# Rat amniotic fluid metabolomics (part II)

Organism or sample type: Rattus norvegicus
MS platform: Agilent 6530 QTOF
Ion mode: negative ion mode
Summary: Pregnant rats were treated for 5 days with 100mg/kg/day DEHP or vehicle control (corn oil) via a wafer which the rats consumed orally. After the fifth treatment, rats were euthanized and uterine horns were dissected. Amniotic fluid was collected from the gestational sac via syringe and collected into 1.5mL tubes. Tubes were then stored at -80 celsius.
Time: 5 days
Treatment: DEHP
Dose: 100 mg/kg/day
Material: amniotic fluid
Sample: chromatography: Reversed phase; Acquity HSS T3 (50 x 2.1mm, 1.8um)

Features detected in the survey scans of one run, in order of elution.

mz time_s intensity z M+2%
219.839 1547 9.4e2 - -
102.937 1549 4.7e3 - -
174.873 1549 1.1e3 - -
270.847 1550 1.0e3 - -
268.857 1550 9.1e2 - -
195.812 1551 1.2e3 - -
328.891 1552 9.6e2 - -
259.871 1552 1.6e3 - -
189.915 1553 1.1e3 - -
184.907 1553 1.2e3 - -
246.888 1555 1.2e3 - -
268.851 1555 1.2e3 - -
278.893 1555 9.4e2 - -
232.914 1555 1.6e3 - -
914.605 1556 3.9e3 1 33
828.660 1556 2.5e3 1 24
818.633 1557 2.7e3 1 49
195.813 1557 9.8e2 - -
232.913 1558 1.5e3 - -
222.841 1558 1.1e3 - -
298.860 1559 9.4e2 - -
695.505 1559 1.3e3 1 -
508.874 1560 9.7e2 - -
219.837 1560 9.5e2 - -
724.520 1560 1.4e3 1 -
298.865 1560 9.5e2 - -
190.904 1560 9.1e2 - -
287.835 1562 1.4e3 - -
289.832 1562 1.1e3 - -
278.874 1562 9.2e2 - -
269.841 1563 1.1e3 - -
222.844 1564 9.1e2 - -
940.621 1564 4.8e3 1 32
844.648 1564 3.4e3 1 57
854.674 1564 3.3e3 1 23
203.886 1565 1.4e3 - -
218.960 1565 1.2e3 - -
251.843 1565 9.9e2 - -
778.576 1566 2.2e3 1 20
728.560 1566 1.8e3 1 -
249.843 1566 2.1e3 - -
231.869 1566 1.7e3 - -
174.878 1566 9.6e2 - -
857.676 1568 1.4e3 1 -
202.865 1568 1.1e3 - -
328.889 1568 9.8e2 - -
195.850 1568 9.7e2 - -
180.973 1569 9.2e2 - -
260.901 1570 1.5e3 - -
509.290 1570 9.5e2 1 -
173.931 1571 2.5e3 - -
190.901 1571 9.2e2 - -
298.861 1571 1.0e3 - -
137.895 1571 1.0e3 - -
218.957 1572 1.1e3 - -
225.800 1572 1.1e3 - -
465.305 1573 1.2e3 - -
198.864 1573 1.1e3 - -
287.836 1573 1.7e3 - -
219.835 1574 1.2e3 - -
248.967 1574 1.3e3 - -
138.894 1574 1.3e3 - -
222.843 1575 1.1e3 - -
285.878 1576 1.5e3 - -
184.908 1576 9.8e2 - -
246.891 1577 1.1e3 - -
270.847 1577 9.6e2 - -
249.844 1577 1.9e3 - -
218.960 1578 1.1e3 - -
268.857 1579 1.2e3 - -
207.920 1580 1.0e3 - -
249.842 1580 2.0e3 - -
346.900 1580 1.0e3 - -
158.893 1582 1.2e3 - -
821.633 1582 2.7e3 1 46
967.636 1582 1.2e3 - -
899.651 1583 2.4e3 1 -
245.892 1583 1.4e3 - -
215.873 1583 1.1e3 - -
917.614 1583 1.2e3 1 -
269.840 1584 1.3e3 - -
961.622 1584 1.1e3 - -
201.885 1584 3.0e3 - -
248.965 1585 1.5e3 - -
233.861 1586 1.0e3 - -
197.809 1586 2.4e3 - -
270.847 1586 1.2e3 - -
195.850 1587 1.4e3 - -
199.804 1587 1.2e3 - -
195.812 1588 2.3e3 - -
138.895 1588 1.8e3 - -
192.927 1588 1.4e3 - -
328.891 1588 9.5e2 - -
270.852 1588 9.4e2 - -
165.895 1588 2.3e3 - -
172.871 1588 1.6e3 - -
184.904 1588 1.2e3 - -
268.853 1588 1.2e3 - -
994.656 1588 1.1e3 - -
369.239 1588 9.2e2 - -
915.637 1589 1.7e3 1 53
207.923 1589 1.6e3 - -
944.629 1589 1.4e3 1 -
167.837 1589 1.0e3 - -
182.898 1589 1.0e3 - -
925.663 1589 4.6e3 1 23
987.635 1589 2.7e3 1 -
160.842 1589 2.3e3 - -
169.835 1589 1.2e3 - -
352.918 1589 1.2e3 - -
203.972 1589 1.1e3 - -
993.649 1590 2.1e3 - -
159.947 1590 1.8e3 - -
289.917 1590 1.1e3 - -
832.658 1590 9.8e2 - -
929.612 1590 9.6e2 1 -
174.871 1590 9.1e2 - -
943.623 1590 2.1e3 - -
983.621 1590 9.8e2 1 -
847.647 1591 4.4e3 1 -
776.550 1591 4.2e3 1 24
680.576 1591 1.9e3 1 37
174.875 1591 1.2e3 - -
203.885 1592 2.0e3 - -
184.906 1593 1.2e3 - -
287.834 1594 1.2e3 - -
340.200 1594 1.9e3 1 -
233.860 1594 9.6e2 - -
340.204 1595 1.9e3 1 -
328.892 1595 1.0e3 - -
440.884 1595 1.0e3 - -
215.873 1595 1.0e3 - -
629.494 1595 9.1e2 - -
245.892 1596 1.3e3 - -
291.786 1596 1.2e3 - -
172.870 1596 9.9e2 - -
249.844 1597 2.2e3 - -
219.836 1597 1.3e3 - -
189.912 1597 1.0e3 - -
132.869 1597 2.3e3 - -
268.854 1597 1.1e3 - -
159.949 1598 1.2e3 - -
508.875 1599 9.5e2 - -
251.844 1599 9.1e2 - -
246.887 1600 1.0e3 - -
271.839 1600 1.0e3 - -
298.862 1601 1.1e3 - -
293.783 1601 1.1e3 - -
287.836 1602 1.8e3 - -
159.946 1603 1.4e3 - -
847.649 1603 1.2e3 - -
190.905 1603 9.7e2 - -
291.789 1604 1.0e3 - -
368.890 1604 9.3e2 - -
125.873 1605 1.2e3 - -
268.860 1605 1.0e3 - -
189.914 1605 1.1e3 - -
286.878 1605 9.3e2 - -
259.871 1606 2.0e3 - -
195.850 1607 1.1e3 - -
328.890 1607 1.0e3 - -
215.872 1607 9.8e2 - -
225.798 1608 1.1e3 - -
219.839 1608 1.1e3 - -
251.840 1609 9.0e2 - -
256.236 1609 1.1e3 - -
298.858 1609 1.1e3 - -
165.895 1610 1.9e3 - -
287.833 1610 1.8e3 - -
270.850 1610 1.1e3 - -
232.913 1611 1.3e3 - -
300.899 1611 9.7e2 - -
346.899 1611 9.1e2 - -
246.890 1612 1.2e3 - -
287.837 1613 1.6e3 1 -
195.812 1613 1.3e3 - -
271.836 1613 1.1e3 - -
298.863 1613 1.0e3 - -
138.895 1614 1.4e3 - -
184.911 1614 1.3e3 - -
149.992 1614 1.2e3 - -
189.917 1614 9.7e2 - -
190.902 1614 1.2e3 - -
833.675 1614 1.1e3 - -
268.863 1616 9.6e2 - -
465.302 1616 1.2e3 - -
285.878 1617 1.5e3 - -
260.901 1617 1.6e3 - -
278.900 1617 9.2e2 - -
328.889 1618 9.1e2 - -
222.841 1618 1.2e3 - -
291.790 1618 1.1e3 - -
149.918 1619 1.5e3 - -
271.838 1620 9.5e2 - -
215.875 1620 9.2e2 - -
845.676 1621 2.4e3 1 -
190.903 1621 9.3e2 - -
328.887 1621 9.0e2 - -
219.837 1621 1.2e3 - -
268.858 1623 1.1e3 - -
